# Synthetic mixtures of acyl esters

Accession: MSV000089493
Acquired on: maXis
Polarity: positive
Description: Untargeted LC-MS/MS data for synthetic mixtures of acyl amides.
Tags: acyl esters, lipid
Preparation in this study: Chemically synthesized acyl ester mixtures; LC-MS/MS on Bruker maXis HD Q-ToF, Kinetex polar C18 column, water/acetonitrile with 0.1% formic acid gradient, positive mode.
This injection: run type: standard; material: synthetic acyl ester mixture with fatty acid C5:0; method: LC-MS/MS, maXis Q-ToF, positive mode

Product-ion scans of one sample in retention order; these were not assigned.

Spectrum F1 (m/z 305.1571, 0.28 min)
146.994 (3), 151.073 (2), 152.944 (18), 165.006 (3), 166.011 (2), 167.085 (5), 170.955 (19), 188.966 (11), 233.154 (2), 245.134 (2), 303.143 (5), 303.177 (7), 305.158 (100)

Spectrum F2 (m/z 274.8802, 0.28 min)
273.132 (11), 273.168 (100)

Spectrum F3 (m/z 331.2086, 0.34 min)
150.952 (10), 152.965 (17), 153.968 (5), 158.955 (21), 159.009 (8), 170.916 (10), 170.948 (6), 172.911 (27), 175.914 (11), 178.945 (100), 179.949 (6), 180.941 (5), 190.926 (5), 195.914 (5), 196.956 (58), 198.955 (6), 210.053 (5), 218.959 (24), 220.957 (9), 251.127 (7), 269.069 (5), 331.210 (61)

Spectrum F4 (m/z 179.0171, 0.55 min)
156.977 (9), 157.010 (6), 159.006 (100), 161.001 (11), 168.953 (5), 173.021 (5), 174.986 (20)

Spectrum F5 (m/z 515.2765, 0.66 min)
155.068 (9), 215.078 (3), 266.172 (11), 269.137 (100), 270.142 (14)

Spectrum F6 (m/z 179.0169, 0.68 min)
148.000 (6), 156.975 (6), 159.007 (100), 174.986 (31)

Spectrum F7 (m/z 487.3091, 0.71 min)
157.102 (4), 181.119 (3), 195.139 (4), 199.146 (4), 208.168 (5), 213.161 (5), 226.180 (17), 227.183 (8), 245.154 (5), 247.172 (6), 254.209 (4), 259.167 (4), 261.183 (3), 337.254 (5), 355.264 (100), 356.268 (23), 357.269 (7), 373.272 (12), 374.271 (3)

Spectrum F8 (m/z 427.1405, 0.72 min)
155.022 (10), 157.012 (6), 165.017 (12), 181.010 (36), 191.061 (18), 193.051 (8), 199.022 (9), 209.072 (21), 210.066 (7), 211.063 (13), 233.070 (9), 235.057 (67), 247.117 (6), 251.084 (15), 253.069 (100), 254.073 (9), 255.068 (8), 269.093 (6), 331.115 (7), 337.254 (6), 355.265 (25), 356.270 (9)

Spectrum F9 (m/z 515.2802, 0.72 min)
155.068 (8), 247.113 (4), 266.171 (28), 267.178 (9), 269.136 (100), 270.139 (13), 284.169 (4), 302.180 (6), 304.169 (9), 306.167 (4), 319.146 (3)

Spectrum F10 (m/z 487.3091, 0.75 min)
145.101 (9), 193.124 (3), 199.146 (5), 209.135 (3), 213.163 (7), 227.139 (4), 227.181 (4), 245.153 (4), 247.173 (3), 300.150 (3), 319.241 (4), 337.252 (8), 354.282 (5), 355.263 (100), 356.266 (31), 357.273 (5), 373.275 (20), 374.279 (4), 425.268 (5)

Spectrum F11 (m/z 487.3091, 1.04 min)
145.101 (3), 147.115 (5), 213.162 (6), 245.155 (7), 247.168 (3), 261.186 (3), 337.253 (5), 355.264 (100), 356.267 (32), 357.269 (4), 373.277 (10), 374.275 (5), 425.271 (3)

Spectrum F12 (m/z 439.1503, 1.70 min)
159.034 (25), 170.964 (6), 177.043 (28), 195.054 (33), 219.039 (49), 237.047 (100), 238.052 (8), 239.043 (7), 255.058 (65), 257.060 (9), 259.066 (6), 277.081 (9), 281.200 (7), 301.113 (12), 319.147 (6), 369.279 (20), 379.209 (9), 437.190 (20)

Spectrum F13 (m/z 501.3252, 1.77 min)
159.117 (8), 178.945 (7), 185.128 (5), 199.146 (7), 203.056 (11), 209.132 (7), 213.161 (9), 221.070 (19), 223.065 (8), 227.141 (7), 239.080 (25), 241.080 (6), 255.203 (6), 259.166 (6), 287.196 (5), 319.242 (9), 337.253 (12), 369.279 (100), 370.285 (43), 371.283 (5), 387.289 (12), 388.291 (8)

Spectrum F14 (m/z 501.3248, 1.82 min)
153.011 (5), 159.115 (6), 161.132 (5), 178.946 (7), 196.957 (4), 201.165 (6), 203.057 (7), 213.163 (14), 219.035 (4), 221.070 (16), 225.168 (5), 227.144 (6), 239.080 (15), 241.196 (8), 243.095 (4), 275.202 (4), 319.243 (9), 320.248 (5), 337.254 (15), 369.280 (100), 370.283 (30), 387.292 (8)

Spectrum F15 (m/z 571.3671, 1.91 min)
159.117 (5), 213.165 (3), 245.152 (5), 255.211 (4), 261.182 (4), 337.257 (7), 355.263 (100), 356.267 (29), 357.278 (5), 373.274 (12), 374.278 (4)

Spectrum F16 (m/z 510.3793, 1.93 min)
159.117 (9), 166.120 (5), 199.147 (4), 211.148 (8), 213.163 (8), 227.142 (8), 227.186 (6), 241.192 (5), 245.154 (7), 261.183 (4), 267.157 (16), 268.156 (5), 319.244 (6), 337.253 (27), 354.282 (30), 355.265 (100), 356.266 (25), 357.273 (7), 373.230 (5), 373.274 (13), 412.284 (11), 449.259 (10)

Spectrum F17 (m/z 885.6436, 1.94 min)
319.244 (3), 337.251 (9), 354.280 (16), 355.264 (100), 356.268 (25), 357.279 (35), 358.283 (9), 373.275 (66), 374.277 (13), 375.280 (6), 461.270 (6)

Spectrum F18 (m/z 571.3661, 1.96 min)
159.118 (5), 213.163 (4), 227.179 (4), 245.155 (5), 325.195 (6), 337.252 (5), 355.263 (100), 356.267 (32), 357.271 (3), 373.275 (12), 374.280 (6)

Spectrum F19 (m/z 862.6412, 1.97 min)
193.056 (4), 283.118 (7), 337.254 (12), 355.264 (6), 369.278 (100), 370.280 (20), 387.290 (95), 388.289 (22), 389.204 (7), 389.293 (5), 405.301 (16), 406.306 (5), 423.310 (7), 440.342 (19), 495.245 (12)

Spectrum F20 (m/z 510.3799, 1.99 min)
145.097 (4), 149.133 (3), 159.117 (9), 175.147 (4), 187.147 (4), 199.146 (6), 200.154 (4), 209.136 (4), 213.161 (7), 227.146 (8), 227.182 (6), 267.155 (14), 295.243 (4), 319.244 (7), 337.256 (14), 338.236 (4), 354.281 (14), 355.264 (100), 356.268 (22), 357.273 (4), 373.273 (9), 374.273 (5)

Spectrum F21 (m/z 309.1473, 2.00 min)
152.946 (100), 154.940 (19), 170.955 (63), 172.952 (22), 188.965 (34), 190.962 (8), 230.964 (5), 248.971 (8)

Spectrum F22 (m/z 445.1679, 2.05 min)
159.008 (5), 210.033 (5), 225.054 (49), 226.059 (6), 227.052 (4), 228.043 (7), 243.064 (100), 244.068 (9), 245.061 (5), 265.087 (9), 283.096 (36), 284.099 (8), 285.093 (4), 287.136 (4), 347.150 (9)

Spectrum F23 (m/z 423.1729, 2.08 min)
159.032 (9), 177.043 (5), 195.054 (5), 203.059 (32), 204.061 (7), 205.056 (6), 221.070 (100), 222.073 (8), 223.069 (12), 239.081 (56), 240.082 (15), 241.080 (9), 243.091 (4), 244.093 (4), 255.056 (4), 261.102 (10), 262.102 (5), 263.099 (4), 279.112 (16), 280.113 (5), 281.108 (4), 319.141 (5)

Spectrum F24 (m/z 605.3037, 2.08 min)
159.033 (56), 177.044 (64), 181.053 (8), 195.053 (71), 199.064 (15), 217.075 (22), 219.036 (11), 235.086 (16), 237.048 (29), 243.092 (31), 255.058 (19), 261.101 (40), 279.113 (100), 280.117 (9), 283.122 (30), 301.132 (93), 302.134 (12), 317.217 (9), 319.143 (41), 320.147 (12), 385.193 (7), 403.199 (27)

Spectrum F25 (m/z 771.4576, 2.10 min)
159.033 (19), 177.044 (33), 195.055 (19), 199.064 (4), 217.076 (6), 235.084 (5), 243.090 (22), 261.101 (37), 262.104 (5), 279.112 (100), 280.117 (9), 283.122 (17), 301.133 (63), 319.144 (43), 320.147 (6), 385.185 (7), 403.201 (48), 404.205 (11), 421.210 (6), 527.293 (26), 528.293 (4), 545.299 (7)

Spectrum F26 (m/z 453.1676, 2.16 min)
159.034 (21), 161.040 (7), 173.056 (5), 177.041 (29), 182.158 (5), 195.054 (36), 211.133 (5), 217.093 (5), 219.037 (38), 220.042 (8), 237.047 (100), 238.048 (9), 239.043 (7), 251.067 (7), 255.059 (48), 269.065 (6), 291.094 (6), 331.226 (5), 341.285 (9), 358.313 (13), 393.224 (10), 397.302 (5)

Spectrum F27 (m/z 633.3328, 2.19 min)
159.033 (39), 177.043 (49), 195.055 (58), 213.078 (9), 219.037 (16), 231.092 (23), 237.046 (23), 243.090 (14), 249.102 (17), 255.057 (27), 261.102 (67), 279.112 (100), 293.126 (7), 297.135 (33), 315.150 (38), 316.151 (11), 325.197 (7), 333.159 (49), 399.205 (10), 417.214 (43), 417.283 (8), 555.321 (7)

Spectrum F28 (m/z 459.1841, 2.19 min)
159.006 (6), 181.037 (3), 199.045 (3), 223.056 (5), 225.054 (44), 226.054 (8), 228.039 (6), 241.068 (8), 243.065 (100), 244.067 (10), 279.096 (5), 297.110 (44), 298.112 (8), 361.160 (6), 397.236 (7)

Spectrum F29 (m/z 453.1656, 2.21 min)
152.991 (4), 159.033 (34), 177.042 (33), 195.056 (36), 219.036 (46), 220.040 (5), 231.095 (6), 237.048 (100), 238.049 (12), 239.046 (7), 251.065 (3), 255.059 (37), 273.076 (4), 291.091 (7), 309.104 (10), 315.148 (3), 323.273 (13), 341.279 (10), 342.289 (4), 358.312 (8)

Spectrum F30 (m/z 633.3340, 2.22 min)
159.033 (37), 177.043 (43), 195.054 (40), 213.081 (13), 219.037 (12), 231.089 (17), 237.045 (29), 243.069 (8), 243.093 (25), 255.056 (12), 261.101 (38), 279.113 (100), 293.126 (9), 294.205 (7), 297.137 (25), 298.140 (7), 315.148 (57), 333.157 (29), 414.271 (12), 417.214 (24), 418.231 (7), 555.315 (11)

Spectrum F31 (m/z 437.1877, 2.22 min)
177.044 (4), 188.036 (5), 203.059 (39), 204.059 (6), 206.046 (4), 221.070 (100), 222.071 (25), 223.068 (15), 224.058 (9), 237.049 (5), 239.080 (72), 240.080 (20), 241.078 (11), 255.017 (4), 257.013 (4), 257.107 (6), 275.119 (19), 293.127 (20), 294.130 (8), 295.119 (4), 320.244 (4)

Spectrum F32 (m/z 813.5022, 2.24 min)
159.033 (14), 177.045 (18), 195.052 (18), 243.091 (20), 261.101 (30), 279.111 (100), 280.115 (11), 297.135 (26), 315.150 (68), 316.152 (7), 333.161 (45), 334.161 (8), 396.262 (10), 399.207 (14), 414.269 (19), 416.267 (7), 417.217 (59), 418.219 (11), 514.351 (14), 555.317 (37), 556.326 (13), 573.331 (14)

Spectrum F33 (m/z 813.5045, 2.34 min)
159.034 (20), 177.045 (26), 195.054 (19), 213.079 (8), 231.089 (9), 243.090 (18), 261.101 (30), 262.105 (7), 279.112 (100), 280.116 (13), 297.140 (22), 315.148 (72), 316.154 (7), 333.160 (50), 354.278 (7), 399.209 (9), 417.216 (56), 418.219 (16), 514.354 (13), 555.320 (45), 556.323 (14), 573.331 (13)

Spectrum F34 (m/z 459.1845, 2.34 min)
159.006 (7), 223.058 (5), 225.054 (49), 226.057 (4), 227.053 (3), 228.042 (8), 237.053 (5), 241.051 (3), 243.065 (100), 244.065 (11), 245.058 (3), 257.086 (3), 279.102 (7), 297.111 (28), 298.119 (3), 355.210 (4), 361.165 (8)

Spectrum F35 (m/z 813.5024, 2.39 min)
159.034 (14), 177.043 (26), 195.056 (24), 213.080 (7), 231.089 (8), 243.089 (21), 261.102 (46), 262.105 (8), 279.112 (100), 280.115 (23), 297.137 (26), 315.147 (74), 316.150 (17), 333.158 (53), 399.208 (13), 417.216 (59), 418.223 (19), 435.229 (8), 555.321 (41), 556.321 (10), 573.332 (27), 574.336 (7)

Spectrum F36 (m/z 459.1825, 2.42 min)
159.007 (6), 225.054 (51), 226.056 (4), 228.041 (6), 237.049 (3), 243.064 (100), 244.070 (18), 257.080 (4), 279.101 (9), 297.110 (33), 355.262 (4), 361.160 (6)

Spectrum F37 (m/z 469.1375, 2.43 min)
150.950 (4), 152.967 (7), 199.074 (4), 209.150 (4), 233.012 (7), 235.009 (56), 236.007 (7), 237.003 (9), 251.028 (10), 252.025 (7), 253.018 (100), 254.022 (13), 255.018 (10), 307.070 (5), 311.187 (4), 329.200 (5), 355.262 (4), 397.312 (13)

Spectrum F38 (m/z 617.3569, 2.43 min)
167.143 (57), 179.078 (39), 184.170 (30), 202.181 (31), 203.065 (22), 221.070 (69), 239.079 (26), 245.122 (34), 263.136 (100), 264.139 (21), 265.124 (23), 281.158 (27), 299.173 (47), 300.173 (25), 307.115 (72), 317.183 (56), 353.203 (29), 361.161 (62), 401.239 (58), 402.245 (31), 540.004 (72), 558.015 (46)

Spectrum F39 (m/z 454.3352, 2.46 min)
159.034 (27), 177.044 (40), 177.130 (5), 189.162 (5), 195.055 (30), 203.182 (6), 213.162 (6), 219.036 (42), 225.053 (10), 237.048 (100), 238.056 (5), 241.043 (10), 243.064 (8), 255.059 (71), 257.055 (6), 291.097 (8), 323.273 (8), 324.274 (6), 341.288 (13), 358.307 (14), 359.312 (8), 393.232 (5)

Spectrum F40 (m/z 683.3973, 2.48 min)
209.078 (4), 213.051 (5), 239.127 (14), 251.125 (5), 305.164 (5), 311.128 (7), 325.196 (11), 335.174 (7), 341.090 (7), 353.192 (100), 354.198 (33), 355.200 (9), 422.247 (5), 423.231 (4), 425.195 (5)

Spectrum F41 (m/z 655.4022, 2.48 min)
239.126 (19), 240.140 (4), 251.128 (5), 303.218 (6), 319.163 (5), 321.230 (12), 325.198 (76), 326.203 (27), 327.077 (5), 327.149 (5), 327.208 (10), 339.236 (19), 340.243 (7), 341.096 (6), 341.236 (4), 353.193 (100), 354.195 (19), 355.194 (6), 355.225 (5), 355.262 (9), 395.214 (7), 443.292 (6)

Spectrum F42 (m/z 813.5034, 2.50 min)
159.033 (17), 177.043 (19), 195.056 (21), 231.091 (8), 243.091 (25), 261.101 (44), 262.106 (6), 279.112 (100), 280.116 (13), 293.126 (8), 297.136 (26), 315.148 (60), 316.153 (10), 333.159 (45), 399.207 (20), 417.216 (68), 418.220 (20), 435.228 (9), 515.335 (15), 555.319 (42), 556.323 (14), 573.330 (13)

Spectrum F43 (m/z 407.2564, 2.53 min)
153.070 (10), 215.025 (4), 233.036 (12), 251.048 (9), 327.079 (100), 328.081 (27), 329.085 (5)

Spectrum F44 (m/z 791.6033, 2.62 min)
245.154 (3), 265.254 (4), 282.280 (53), 283.283 (8), 337.254 (4), 355.264 (100), 356.268 (27), 357.270 (3), 373.274 (10), 374.276 (4)

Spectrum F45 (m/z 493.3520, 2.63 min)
145.105 (5), 199.149 (6), 227.138 (6), 241.112 (8), 245.155 (11), 259.122 (14), 259.169 (6), 269.141 (8), 319.192 (12), 337.206 (67), 338.209 (14), 355.216 (100), 355.264 (82), 356.218 (27), 356.267 (36), 365.196 (6), 373.232 (10), 373.278 (8), 383.206 (6), 415.220 (9), 429.238 (6), 465.249 (9)

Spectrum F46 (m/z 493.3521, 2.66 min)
145.103 (9), 159.119 (5), 213.162 (6), 215.181 (6), 227.147 (7), 241.110 (9), 245.153 (10), 246.158 (5), 247.173 (5), 254.201 (9), 255.215 (6), 259.121 (8), 273.189 (7), 337.207 (42), 337.248 (9), 338.212 (8), 355.220 (54), 355.264 (100), 356.217 (11), 356.268 (32), 373.278 (6), 429.224 (6)

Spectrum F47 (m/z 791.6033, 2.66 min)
245.153 (4), 282.279 (14), 337.253 (3), 355.264 (100), 356.267 (22), 357.272 (3), 373.275 (11), 457.332 (3), 515.334 (5), 516.337 (8)

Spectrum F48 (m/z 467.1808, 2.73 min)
159.032 (55), 159.113 (7), 177.044 (32), 195.054 (38), 209.080 (8), 219.036 (63), 227.100 (6), 237.047 (100), 238.050 (12), 239.044 (9), 245.104 (11), 245.151 (7), 255.058 (47), 256.061 (7), 257.056 (7), 305.106 (8), 323.109 (8), 335.169 (12), 336.174 (7), 353.184 (6), 355.267 (14), 369.280 (8)

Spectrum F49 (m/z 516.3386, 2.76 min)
413.266 (100), 414.269 (28), 415.272 (4), 431.278 (7), 516.339 (36)

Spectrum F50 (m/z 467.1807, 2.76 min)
153.126 (6), 159.034 (29), 177.044 (36), 195.054 (28), 209.087 (7), 209.132 (5), 219.037 (54), 220.035 (5), 237.047 (100), 238.050 (11), 245.107 (9), 246.107 (7), 255.057 (44), 256.060 (5), 279.123 (5), 287.099 (7), 305.112 (7), 335.157 (7), 347.174 (6), 353.182 (8), 355.262 (11), 411.328 (8)

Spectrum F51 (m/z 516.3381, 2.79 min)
413.266 (100), 414.270 (25), 415.272 (4), 431.276 (7), 516.338 (27)

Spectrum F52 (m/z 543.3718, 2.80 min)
161.134 (4), 173.135 (4), 199.146 (5), 209.134 (5), 211.147 (5), 213.163 (8), 219.039 (5), 227.143 (6), 227.180 (7), 229.160 (7), 237.047 (8), 245.154 (6), 255.057 (6), 319.240 (4), 337.255 (22), 338.255 (5), 355.270 (4), 411.326 (100), 412.332 (29), 413.333 (6), 429.335 (15), 430.342 (5)

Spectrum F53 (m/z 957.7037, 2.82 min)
241.196 (3), 319.240 (3), 337.253 (16), 338.257 (4), 355.263 (32), 356.267 (8), 373.274 (5), 411.325 (100), 412.329 (31), 413.332 (5), 429.338 (65), 430.341 (21), 431.339 (3), 447.342 (3), 457.329 (4)

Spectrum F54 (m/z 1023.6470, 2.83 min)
355.264 (7), 429.231 (3), 447.242 (9), 465.253 (8), 515.333 (13), 516.339 (6), 531.305 (100), 532.308 (30), 533.309 (10), 549.311 (15), 550.315 (6), 1023.647 (11)

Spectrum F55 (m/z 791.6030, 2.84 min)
181.159 (5), 198.185 (6), 216.195 (3), 337.253 (4), 355.264 (100), 356.267 (27), 357.268 (4), 373.275 (14), 374.277 (4), 516.337 (4)

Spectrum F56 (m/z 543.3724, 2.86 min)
159.121 (6), 199.150 (6), 209.077 (5), 211.150 (9), 213.165 (12), 215.180 (7), 225.164 (7), 227.141 (7), 227.180 (9), 237.048 (19), 245.150 (5), 255.061 (6), 319.242 (15), 337.257 (25), 355.260 (8), 411.327 (100), 412.329 (39), 413.336 (5), 429.336 (15), 430.344 (6), 440.313 (6), 541.363 (6)

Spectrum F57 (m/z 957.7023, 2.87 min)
319.241 (5), 337.254 (13), 339.242 (4), 355.264 (32), 356.268 (9), 373.274 (6), 411.326 (100), 412.329 (28), 413.333 (4), 429.336 (59), 430.339 (17), 619.471 (3), 661.314 (4)

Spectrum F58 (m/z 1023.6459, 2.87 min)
429.231 (4), 447.242 (8), 465.253 (8), 515.335 (15), 516.342 (6), 531.305 (100), 532.308 (33), 533.309 (10), 549.309 (16), 550.312 (6), 1023.641 (11)

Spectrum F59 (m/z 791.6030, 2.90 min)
181.159 (18), 198.185 (21), 216.196 (10), 300.254 (7), 337.253 (4), 355.263 (100), 356.267 (26), 373.274 (10), 374.277 (3), 515.336 (16), 516.339 (24), 517.341 (6)

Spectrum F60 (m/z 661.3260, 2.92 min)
159.032 (13), 177.046 (19), 195.055 (12), 227.095 (16), 237.046 (16), 243.092 (8), 245.106 (19), 255.057 (12), 261.102 (24), 275.118 (6), 279.111 (43), 280.113 (5), 311.157 (22), 321.248 (8), 322.236 (100), 323.241 (17), 329.165 (30), 347.175 (18), 356.269 (10), 363.080 (8), 431.233 (19), 583.356 (5)

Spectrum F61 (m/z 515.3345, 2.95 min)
181.085 (3), 356.264 (3), 357.271 (14), 358.270 (5), 413.266 (95), 414.272 (23), 415.263 (5), 431.278 (7), 432.284 (4), 515.335 (100)

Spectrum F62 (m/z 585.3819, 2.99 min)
159.118 (6), 161.135 (3), 199.146 (4), 213.163 (6), 215.180 (3), 227.142 (4), 227.178 (7), 241.192 (5), 245.153 (4), 261.185 (5), 275.200 (4), 319.241 (8), 337.254 (11), 338.254 (5), 355.264 (59), 356.267 (14), 369.279 (100), 370.284 (31), 371.287 (3), 387.288 (22), 388.293 (6)

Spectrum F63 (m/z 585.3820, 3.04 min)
147.119 (3), 199.154 (3), 213.164 (7), 227.146 (5), 237.163 (4), 241.192 (3), 245.152 (4), 246.157 (3), 273.180 (4), 283.107 (3), 319.245 (6), 337.251 (4), 338.257 (5), 355.263 (100), 356.267 (31), 357.270 (5), 369.280 (30), 370.281 (9), 373.276 (4), 387.290 (8), 509.236 (8), 510.238 (4)
